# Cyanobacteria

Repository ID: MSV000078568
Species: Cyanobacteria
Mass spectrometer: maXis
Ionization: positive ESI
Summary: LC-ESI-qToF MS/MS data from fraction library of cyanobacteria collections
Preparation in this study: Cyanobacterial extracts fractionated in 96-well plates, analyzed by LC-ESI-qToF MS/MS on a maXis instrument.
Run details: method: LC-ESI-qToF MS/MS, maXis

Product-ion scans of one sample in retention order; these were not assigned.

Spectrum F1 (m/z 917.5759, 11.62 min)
strong (>30%): 257.097 258.103
medium (5-30%): 917.576 915.562 226.954 553.264 551.271 498.907 552.265 362.928 551.320 685.436 883.546 258.056 524.140 879.067 456.829 639.269 732.689 486.042 755.802 644.953

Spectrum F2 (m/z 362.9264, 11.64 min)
strong (>30%): 159.002 227.006
medium (5-30%): 361.231 361.279 305.250 323.158 228.014 360.252 293.268 292.287 361.318 361.195

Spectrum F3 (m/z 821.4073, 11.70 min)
strong (>30%): 685.606 686.610
medium (5-30%): 227.008 805.230 162.171 687.613 431.029 817.716 818.781 759.675 805.526 160.159 555.056 707.645 467.437 532.467 688.279 433.026 818.372 686.378 78.043 551.488

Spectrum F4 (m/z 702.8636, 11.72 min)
strong (>30%): 495.261 663.452 430.913 226.952 551.330 158.964 439.204 362.925
medium (5-30%): 431.912 498.894 294.934 699.380 639.401 383.139 686.458 685.432 634.878 566.889 678.482 454.987 539.860 513.002

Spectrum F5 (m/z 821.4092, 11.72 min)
strong (>30%): 685.432 686.437
medium (5-30%): 226.950 805.528 160.133 819.463 538.258 362.930 162.128 539.266 818.549 818.632 687.433 708.470 779.788 357.253 466.392 131.034 131.111 423.213 537.366 164.114

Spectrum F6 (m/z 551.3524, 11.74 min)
strong (>30%): 508.669 481.375
medium (5-30%): 509.673 277.017 482.382 199.138 421.903 494.509 468.298 511.495 548.501 447.898 534.688 349.384 492.660 287.209 535.706 549.727 313.085 477.741 520.706 549.294

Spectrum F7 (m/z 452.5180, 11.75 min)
strong (>30%): 450.298 385.330 313.229 317.070 325.246 193.128 179.039 385.269 449.382 449.420 449.538

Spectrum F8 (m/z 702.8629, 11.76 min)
strong (>30%): 431.015 227.006 663.611 159.001
medium (5-30%): 607.535 495.387 567.023 363.012 499.026 664.614 295.006 474.414 551.453 432.018 635.030 228.013 699.609 349.980 468.411 700.560 402.031 99.105

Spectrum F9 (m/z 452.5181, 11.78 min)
strong (>30%): 450.400 310.063 184.935 231.135 450.349 387.330 181.989 351.053 287.271 422.455 377.339 261.198

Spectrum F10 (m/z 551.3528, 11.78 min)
strong (>30%): 508.666 509.667 481.380
medium (5-30%): 465.358 482.384 484.399 506.689 221.171 508.902 271.043 305.235 266.027 130.027 292.326 549.002 511.517 227.005 149.131 239.141 156.117 392.885 506.174

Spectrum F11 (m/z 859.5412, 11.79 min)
strong (>30%): 227.009 504.371 856.856 216.976 363.012 686.610 503.365 499.457 185.163 315.944 841.602 857.895 107.996 473.032 159.004 841.758 347.237 431.016 651.604 816.511
medium (5-30%): 266.024 198.182

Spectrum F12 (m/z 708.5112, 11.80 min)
strong (>30%): 495.264 663.447 708.506 551.327 664.454
medium (5-30%): 496.266 226.947 439.204 608.386 705.456 384.142 607.387 706.417 383.150 552.339 691.976 705.397 705.807 340.361 472.209 498.301 553.333

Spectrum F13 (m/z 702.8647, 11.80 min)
strong (>30%): 430.913 226.949 362.927
medium (5-30%): 158.964 498.900 566.887 663.456 265.961 431.919 634.871 700.620 495.269 554.328 446.292 492.821 489.816 287.144 263.158 400.265 507.208 227.259 347.710

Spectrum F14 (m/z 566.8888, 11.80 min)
strong (>30%): 226.952 362.928 430.911 491.411 158.966 294.939 530.517
medium (5-30%): 492.406 565.340 510.546 523.566 564.583 440.150 160.968 433.917 449.363 564.666 326.918 520.585 499.906 262.227 327.234

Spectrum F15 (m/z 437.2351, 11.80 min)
strong (>30%): 437.238
medium (5-30%): 435.315 184.889 369.170 434.291 275.109 371.163 370.966 382.333 399.258 185.888 353.767 421.312 434.253 435.227 434.431
weak (<5%): 252.878

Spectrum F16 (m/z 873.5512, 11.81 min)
strong (>30%): 503.243 595.254 873.544 226.950
medium (5-30%): 535.233 594.247 158.962 504.246 596.252 536.236 430.912 362.921 701.379 741.878 605.914 505.252 492.210 566.889 693.972 191.162 842.064 379.909

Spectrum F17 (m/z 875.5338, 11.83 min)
strong (>30%): 503.242 504.246 875.543 873.554 226.953 595.251
medium (5-30%): 535.230 594.240 217.105 362.928 596.264 537.240 536.240 505.257 606.894 605.903 673.890 741.863 137.115 871.725 537.915 547.232

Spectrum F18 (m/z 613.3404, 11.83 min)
strong (>30%): 613.338
medium (5-30%): 611.342 610.643 609.668 223.054 589.372 255.231 202.990 529.803 280.996 573.325 128.951 272.126 282.317 430.907 611.374 369.228 158.961 175.957 362.914 239.098 321.867

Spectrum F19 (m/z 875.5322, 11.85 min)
strong (>30%): 503.244 226.951 595.256 873.555 535.229 875.532 504.247
medium (5-30%): 594.247 505.254 633.273 492.217 741.875 536.245 566.886 265.968 597.254 217.107 259.175 197.978 362.929 537.245 493.224

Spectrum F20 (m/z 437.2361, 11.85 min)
strong (>30%): 437.238
medium (5-30%): 435.215 434.295 324.391 428.793
weak (<5%): 435.293 402.300 175.040 320.866 245.191 381.013 252.875 371.163 219.134 254.992 301.177 158.962

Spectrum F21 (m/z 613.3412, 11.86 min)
strong (>30%): 613.344
medium (5-30%): 108.083 610.672 611.336 226.948 609.664 331.191 156.140 315.141 610.339 243.943 135.001 303.201 283.257 304.291 336.295 184.889 445.286 611.383 553.553 282.316 343.217

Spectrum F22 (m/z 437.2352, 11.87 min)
strong (>30%): 437.238
medium (5-30%): 434.292 247.303 310.194 368.798 421.322 184.889 207.004 268.303 347.887 113.114 265.972 301.174 310.355 207.121 347.182
weak (<5%): 200.104 355.092 391.315 232.975 271.153 300.988

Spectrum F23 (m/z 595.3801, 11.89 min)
strong (>30%): 595.384
medium (5-30%): 525.286 362.923 226.952 547.304 526.285 294.941 593.340 338.350 549.453 575.406 592.395 173.073 551.521 189.162 231.083 385.126 253.097 529.827 158.969 291.305 530.533

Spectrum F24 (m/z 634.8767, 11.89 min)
strong (>30%): 226.951 362.927 430.913 158.965
medium (5-30%): 211.135 430.852 282.309 510.568 362.786 498.904 553.308 226.980 507.304 593.414 632.444 106.081 213.074 339.176 565.154 631.183 433.218 495.937

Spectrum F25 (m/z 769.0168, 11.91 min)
strong (>30%): 226.952 498.900
medium (5-30%): 158.964 634.876 362.926 108.082 702.847 566.886 430.909 769.024 431.914 294.936 499.894 765.914 736.686 757.290 765.521 532.846 605.890 441.266 766.500 571.907

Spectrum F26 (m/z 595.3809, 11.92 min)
strong (>30%): 595.382
medium (5-30%): 525.286 526.292 254.284 592.624 520.578 593.353 592.358 552.594 392.939 530.523 232.095 158.964 209.041 554.306 139.075 291.224 325.068 555.457 147.076 323.051 395.178

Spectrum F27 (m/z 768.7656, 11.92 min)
strong (>30%): 226.950 634.875
medium (5-30%): 362.926 430.911 498.897 768.777 566.889 766.498 702.861 757.439 158.970 369.730 499.900 765.925 294.940 736.865 464.325 605.903 691.862 765.497 681.453 727.682

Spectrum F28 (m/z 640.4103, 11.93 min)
strong (>30%): 640.409
medium (5-30%): 226.955 638.692 637.392 569.308 637.479 134.103 136.118 631.829 638.394 189.158 158.962 395.253 638.512 456.960 583.873 265.957 611.405 176.066 478.524 472.941 552.513

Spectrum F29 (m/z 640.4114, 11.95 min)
strong (>30%): 640.411
medium (5-30%): 637.378 570.328 226.949 636.919 568.877 158.961 173.074 214.907 442.879 94.003 440.286 526.340 555.445 569.324 267.980 283.262 362.936 636.512 411.365 401.938 637.627

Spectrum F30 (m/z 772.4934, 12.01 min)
strong (>30%): 226.951 772.491 430.916 634.875
medium (5-30%): 362.927 566.886 770.844 498.895 294.939 770.534 158.963 769.046 769.721 116.086 635.882 567.911 702.867 108.080 454.279 363.909 397.249 755.013

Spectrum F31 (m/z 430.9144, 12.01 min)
strong (>30%): 227.001
medium (5-30%): 159.000 429.412 363.007 415.342 428.327
weak (<5%): 228.006

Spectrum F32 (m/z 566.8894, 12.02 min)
strong (>30%): 226.999 431.004 363.004 158.999
medium (5-30%): 295.000 266.021 530.642 312.363 523.689 564.647 560.177 121.011 496.359 564.415 510.689 564.726 545.472 282.338 224.935 439.323 310.375 548.661

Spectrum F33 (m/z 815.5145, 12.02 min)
strong (>30%): 227.001 150.157 665.590 813.746 158.998 432.375 667.584 463.335 671.622 437.040 769.719 780.025 813.106
medium (5-30%): 632.990 801.428 489.927 312.011 479.188 493.427 639.578 693.027 747.061

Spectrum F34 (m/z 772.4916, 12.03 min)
strong (>30%): 227.000 431.009 499.011 363.006
medium (5-30%): 635.013 158.998 567.019 769.222 703.010 768.676 768.950 533.986 555.490 769.169 768.876 243.228 266.027 769.597 457.084 672.080 645.536 672.917

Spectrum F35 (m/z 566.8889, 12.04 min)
strong (>30%): 226.999 363.005 431.010 158.997 295.005
medium (5-30%): 520.703 228.998 284.052 563.361 255.189 343.726 155.098 364.008 432.001 482.314 564.773 463.374 161.003 296.010 459.031 497.926 564.723

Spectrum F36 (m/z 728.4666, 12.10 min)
strong (>30%): 685.432 686.436 728.463
medium (5-30%): 226.953 122.094 687.432 498.331 108.088 685.320 403.256 719.065 411.305 294.939 158.117 722.121 158.962 572.381 598.835 659.371 111.113 259.090 527.884

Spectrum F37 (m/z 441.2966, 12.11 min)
strong (>30%): 441.295
medium (5-30%): 438.239 373.181 366.236 303.134 158.967 375.183 438.518 266.989 439.395 217.108 372.156 399.215 226.950 271.162 267.087 377.206 265.960 275.108 439.502 439.236

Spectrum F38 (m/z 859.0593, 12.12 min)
strong (>30%): 856.666 226.955 441.303 843.070 755.585 529.022 430.913 362.927 841.819 856.605 466.536 686.954 634.858 649.422 526.332 270.981 525.342 842.722 855.676 842.289 856.323 243.100

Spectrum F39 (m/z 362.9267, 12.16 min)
strong (>30%): 226.952 158.965
medium (5-30%): 361.155 361.240 305.169 295.970 126.894 315.169 360.183 108.074 160.968 228.958 306.164 201.237 265.149

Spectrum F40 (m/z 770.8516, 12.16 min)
strong (>30%): 226.952 634.869 498.904 362.925 768.768
medium (5-30%): 566.892 158.964 702.856 430.913 401.934 769.007 227.955 294.935 769.259 699.095 727.687 767.438 295.946 676.717 273.188 404.097 757.115

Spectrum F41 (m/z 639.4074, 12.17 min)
strong (>30%): 639.408
medium (5-30%): 570.320 569.314 226.950 310.140 336.928 483.907 239.087 337.229 246.155 404.946 437.180 265.169 294.319 223.807 300.994 571.860 184.886 216.921 227.951 158.972 430.901

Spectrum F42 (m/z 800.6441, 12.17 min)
strong (>30%): 226.953 800.643 498.903 362.924
medium (5-30%): 494.564 430.910 769.012 743.484 772.521 227.966 785.916 239.117 603.864 794.554 109.107 764.537 339.217 394.889 424.263 533.367 651.427 786.118

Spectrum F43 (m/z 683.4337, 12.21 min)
strong (>30%): 680.762 226.996 546.501 155.100 679.657 266.020 334.999 617.740 247.268 681.583 680.648 276.196 250.219 479.952 158.993 419.330 604.523 613.470 525.940 431.013 440.421 505.926

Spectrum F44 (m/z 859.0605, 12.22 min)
strong (>30%): 227.000 363.004 855.852
medium (5-30%): 402.020 201.116 841.753 377.211 431.015 842.245 441.391 707.962 147.132 842.761 178.149 122.124 159.009 130.016 320.938 650.614 708.974 522.485 720.014

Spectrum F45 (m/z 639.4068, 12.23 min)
strong (>30%): 569.438 158.995 570.441 226.996 637.550 635.013 363.010 262.098 161.005 262.190 296.001 415.274 501.010 439.258 515.378 421.356 496.104 165.127 575.585 177.155 295.255 305.233

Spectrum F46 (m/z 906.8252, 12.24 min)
strong (>30%): 227.002 635.012 703.013
medium (5-30%): 363.005 903.761 499.014 904.767 159.002 519.743 839.014 494.667 904.170 553.330 431.006 904.054 606.406 607.411 311.387 771.017 389.677 872.721 554.967

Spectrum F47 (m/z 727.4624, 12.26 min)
strong (>30%): 685.586 686.589 444.728
medium (5-30%): 698.407 687.593 223.190 553.491 266.022 387.813 499.007 96.110 621.047 159.011 593.235 136.143 422.702 363.008 679.624 602.174 318.026 642.055 190.130

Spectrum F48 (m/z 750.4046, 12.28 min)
strong (>30%): 709.598 711.596 710.600
medium (5-30%): 712.599 693.564 227.022 747.076 748.075

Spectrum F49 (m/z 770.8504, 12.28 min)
strong (>30%): 227.021 431.043 635.072 363.038 768.764 499.052
medium (5-30%): 768.998 159.016 331.827 494.720 757.138 757.335 567.057 501.059 768.879 754.993 171.149 358.346 731.555 758.508 583.109 124.071

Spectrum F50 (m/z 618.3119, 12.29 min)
strong (>30%): 315.154 521.382 577.464 333.171 317.151 335.166 523.382 579.464
medium (5-30%): 578.465 522.382 316.158 524.385 318.166 299.115 580.462 281.162 219.156 334.172 333.098 551.531 243.113
weak (<5%): 320.657

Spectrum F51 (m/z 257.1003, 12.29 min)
strong (>30%): 239.221 189.143 175.202 235.205 214.184 216.208

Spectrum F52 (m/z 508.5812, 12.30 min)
strong (>30%): 256.285 492.553 441.329 256.320 226.975 437.274 442.335 270.336 506.478 493.554 413.456 242.301 304.929 436.938 365.028 444.811 202.096 204.048 376.224 404.277 474.191 239.107

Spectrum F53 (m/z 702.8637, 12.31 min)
strong (>30%): 430.954 226.969 362.956
medium (5-30%): 158.977 498.943 566.939 265.990 431.958 361.165 228.972 634.917 687.307 597.424 306.215 682.926 157.122 282.227 294.953 402.270 431.012 529.109 700.010

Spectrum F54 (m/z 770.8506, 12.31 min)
strong (>30%): 226.972 430.948 566.939 634.931 362.961
medium (5-30%): 702.926 158.978 635.953 768.855 768.725 499.932 567.928 767.573 768.955 265.981 701.439 294.974 469.970 768.591 498.942 750.302 438.000

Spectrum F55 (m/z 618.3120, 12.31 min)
strong (>30%): 315.083 579.335 577.337 317.086 521.271 335.093
medium (5-30%): 333.096 578.345 523.272 254.305 336.106 522.284 257.297 226.975 475.336 562.292 449.230 259.012 457.332 572.243 573.412 158.977

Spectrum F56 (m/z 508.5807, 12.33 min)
strong (>30%): 437.333 441.386 227.001 505.536 506.678 155.103 469.439 305.043 505.904 500.857 306.035 506.531 440.367 381.276 503.846 506.421 156.171 441.847 442.382 464.308 409.657 423.240

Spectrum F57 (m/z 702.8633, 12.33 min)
strong (>30%): 227.000 431.007 363.002 158.999
medium (5-30%): 567.010 499.002 432.010 289.157 361.210 700.533 401.306 500.011 295.003 171.142 345.236 91.072 372.305 446.385 686.107 598.508 635.027 677.998

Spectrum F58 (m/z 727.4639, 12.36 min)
strong (>30%): 685.580 686.589
medium (5-30%): 159.000 685.629 526.953 725.567 687.593 252.936 614.053 661.175 216.967 725.534 463.352 636.043 725.685 147.148 723.023 296.266 369.097 373.300 562.486 246.170

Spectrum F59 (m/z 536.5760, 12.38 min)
strong (>30%): 536.580
medium (5-30%): 265.963 284.292 158.969 254.283 285.301 226.951 404.926 188.101 471.307 132.985 301.177 469.960
weak (<5%): 268.299 208.208 239.028 534.380 124.107 243.859 337.142 492.588 534.828

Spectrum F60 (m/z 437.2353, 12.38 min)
strong (>30%): 437.238
medium (5-30%): 188.992 434.209 369.227
weak (<5%): 417.831 435.329 252.879 129.991 372.159 184.889 232.972 300.970 275.113 435.703 230.980 434.299 320.862
